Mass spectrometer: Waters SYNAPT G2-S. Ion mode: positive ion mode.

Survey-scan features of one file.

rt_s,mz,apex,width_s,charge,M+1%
1080,550.319,8.7e2,5,-,-
1081,373.257,1.7e3,11,-,-
1081,564.350,1.2e3,40,-,-
1081,434.244,7.8e2,3,-,-
1081,300.993,8.7e2,9,-,-
1082,452.421,7.4e2,10,-,-
1082,352.057,7.3e2,5,-,-
1082,540.364,7.3e2,5,1,50
1083,551.332,7.8e2,2,-,-
1085,474.326,7.3e2,9,-,-
1085,410.291,1.1e3,14,1,16
1091,332.729,1.2e3,2,-,-
1093,663.448,8.5e2,8,-,-
1093,388.755,8.5e2,9,-,-
1093,394.106,7.9e2,6,-,-
1094,410.791,7.3e2,2,-,-
1095,434.245,9.0e2,3,-,-
1095,433.254,7.6e2,4,-,-
1096,372.757,2.5e3,111,-,-
1097,407.221,7.1e2,3,-,-
1097,550.334,1.7e3,17,-,-
1098,551.388,7.4e2,4,-,-
1101,365.278,2.8e3,5,-,-
1101,240.233,2.7e4,5,1,15
1101,343.296,1.1e4,5,1,18
1101,633.390,1.0e3,7,-,-
1105,404.307,7.0e2,3,-,-
1107,521.272,7.7e2,5,-,-
1110,474.318,7.5e2,3,-,-
1111,463.247,8.1e2,8,1,42
1111,564.348,1.4e3,3,-,-
1111,474.325,8.0e2,6,-,-
1111,400.238,7.6e2,1,-,-
1113,157.170,1.1e3,8,-,-
1113,434.239,9.0e2,6,1,31
1114,478.266,8.6e2,8,-,-
1114,466.818,7.3e2,9,-,-
1114,268.300,8.2e2,14,1,20
1115,564.351,1.1e3,9,-,-
1118,303.739,7.4e2,4,-,-
1121,519.322,7.4e2,11,-,-
1123,466.317,1.0e3,2,2,45
1123,434.242,8.5e2,8,-,-
1123,452.320,1.1e3,6,-,-
1125,344.280,8.0e2,4,-,-
1125,507.323,8.0e2,4,-,-
1125,329.251,8.2e2,5,-,-
1127,473.324,2.7e3,69,-,-
1127,489.409,2.5e3,111,-,-
1127,374.758,7.5e2,3,-,-
1128,633.391,7.4e2,2,1,49
1129,434.239,1.0e3,10,-,-
1129,396.264,7.7e2,14,-,-
1130,353.056,8.0e2,7,-,-
1133,451.321,1.0e3,8,-,-
1136,443.296,8.6e2,2,-,-
1136,466.322,7.4e2,1,-,-
1136,466.819,7.9e2,4,-,-
1138,467.121,7.2e2,2,-,-
1138,452.421,1.3e3,29,-,-
1138,272.259,1.5e3,4,-,-
1138,473.826,1.5e3,15,-,-
1141,474.319,7.1e2,3,-,-
1141,353.353,7.5e2,42,-,-
1141,434.245,8.6e2,2,-,-
1144,374.258,9.2e2,3,-,-
1144,551.383,8.0e2,3,-,-
1148,463.248,9.5e2,31,-,-
1148,451.347,8.3e2,7,-,-
1148,410.291,1.5e3,2,2,46
1148,466.317,1.1e3,15,-,-
1148,490.412,9.6e2,11,-,-
1152,566.281,1.7e3,5,1,24
1152,607.307,9.9e2,4,-,-
1152,451.325,8.6e2,3,-,-
1153,281.052,1.9e3,46,-,-
1154,588.381,7.1e2,4,-,-
1155,434.240,9.1e2,4,-,-
1156,195.186,1.2e3,5,1,15
1156,374.257,1.1e3,1,-,-
1157,304.301,2.1e4,17,1,22
1157,434.235,7.2e2,3,-,-
1158,433.097,8.2e2,7,-,-
1159,353.056,7.1e2,4,1,30
1160,490.408,7.1e2,5,-,-
1160,410.293,1.1e3,5,-,-
1164,410.290,1.1e3,10,-,-
1164,450.819,2.0e3,18,2,45
1165,268.300,1.1e3,8,-,-
1167,559.384,7.9e2,2,-,-
1167,396.263,7.2e2,2,-,-
1167,633.389,8.6e2,5,-,-
1168,425.076,1.3e3,8,1,44
1168,404.307,7.3e2,3,2,39
1170,346.311,7.2e2,8,1,36
1172,434.239,8.4e2,2,-,-
1178,563.347,7.1e2,2,-,-
1178,351.057,3.8e3,124,-,-
1178,388.254,7.5e2,4,-,-
1180,394.106,1.0e3,18,-,-
1182,207.033,7.4e2,15,-,-
1182,434.246,7.8e2,6,-,-
1184,452.319,9.8e2,8,-,-
1184,463.252,8.6e2,2,-,-
1184,351.195,8.6e2,5,-,-
1184,559.388,7.6e2,1,-,-
1187,351.198,8.5e2,4,-,-
1189,466.317,9.9e2,2,-,-
1189,636.298,7.1e2,11,-,-
1189,335.343,1.3e3,36,1,28
1190,559.384,7.0e2,5,-,-
1191,230.248,2.1e3,54,-,-
1192,140.003,1.3e3,70,-,-
1194,478.266,9.3e2,35,-,-
1195,352.058,1.2e3,35,-,-
1196,474.322,7.8e2,2,-,-
1196,490.411,8.2e2,20,-,-
1196,353.354,7.3e2,13,-,-
1197,451.321,9.0e2,4,-,-
1197,474.326,7.7e2,7,-,-
1198,463.247,1.0e3,23,-,-
1199,448.218,4.3e3,6,1,27
1199,489.245,2.6e3,5,1,23
1199,431.192,1.9e3,5,1,34
1199,453.174,1.3e3,6,1,27
1201,269.268,1.3e3,6,1,18
1201,393.310,9.0e2,6,1,26
1202,268.264,7.7e3,6,-,-
1202,371.327,4.9e3,6,1,22
1202,473.265,3.4e3,5,1,29
1202,387.322,1.3e3,6,-,-
1202,415.211,8.0e2,7,-,-
1210,317.200,7.2e2,5,-,-
1210,478.266,8.7e2,21,1,42
1210,473.828,7.8e2,1,-,-
1211,466.316,1.1e3,5,-,-
1211,407.222,7.4e2,3,1,30
1211,433.097,9.7e2,9,1,41
1212,519.321,8.4e2,7,-,-
1212,467.123,9.0e2,10,-,-
1212,490.411,7.1e2,9,-,-
1213,399.251,2.3e3,10,-,-
1216,292.228,1.1e3,7,-,-
1216,317.198,7.6e2,6,-,-
1217,452.319,8.5e2,3,-,-
1217,434.239,8.1e2,13,1,42
1218,402.349,3.2e3,13,-,-
1218,466.317,9.1e2,10,2,64
1218,395.102,7.4e2,6,-,-
1218,473.324,2.9e3,14,-,-
1219,400.343,1.1e5,13,1,20
1219,288.254,1.9e3,7,1,20
1219,422.325,8.4e2,12,-,-
1222,158.997,1.0e3,12,-,-
1222,400.273,7.2e2,3,-,-
1223,341.270,1.3e3,14,-,-
1227,317.199,9.2e2,7,-,-
1228,353.055,8.2e2,5,-,-
1229,588.380,7.1e2,3,-,-
1229,452.319,9.3e2,5,-,-
1229,433.255,7.3e2,6,-,-
1229,353.353,7.2e2,25,-,-
1229,636.300,7.1e2,11,-,-
1230,348.327,7.8e2,6,-,-
1231,555.184,8.3e2,3,-,-
1232,575.282,1.7e4,7,1,24
1232,539.211,5.2e3,6,1,25
1232,319.285,7.3e2,11,-,-
1232,534.255,3.0e4,7,1,23
1232,517.229,3.0e3,7,-,-
1232,434.242,7.6e2,4,-,-
1233,395.762,8.9e2,8,-,-
1233,518.232,7.4e2,7,-,-
1233,577.288,8.7e2,4,-,-
1234,341.273,7.5e2,8,-,-
1238,158.013,7.1e2,9,-,-
1239,283.263,8.7e2,6,-,-
1239,223.064,1.1e3,6,-,-
1240,466.315,8.4e2,11,1,30
1241,466.318,7.8e2,7,1,32
1242,381.288,1.1e3,2,-,-
1242,434.239,8.9e2,9,-,-
1242,395.261,2.1e3,34,-,-
1242,478.266,9.4e2,28,-,-
1242,301.286,2.2e3,23,-,-
1243,363.311,1.0e3,8,1,30
1243,372.759,8.7e2,1,-,-
1243,348.327,7.6e2,3,-,-
1244,550.315,7.4e2,5,-,-
1244,385.293,7.1e2,9,-,-
1245,523.303,9.0e2,6,-,-
1246,240.233,2.1e3,25,-,-
1246,198.186,9.3e2,5,-,-
1248,372.756,1.1e3,17,-,-
1249,351.195,8.1e2,34,-,-
1251,355.071,1.5e3,44,-,-
1251,395.765,9.2e2,2,-,-
1252,244.228,1.3e3,5,-,-
1252,371.102,1.2e3,19,-,-
1252,567.328,1.2e3,4,-,-
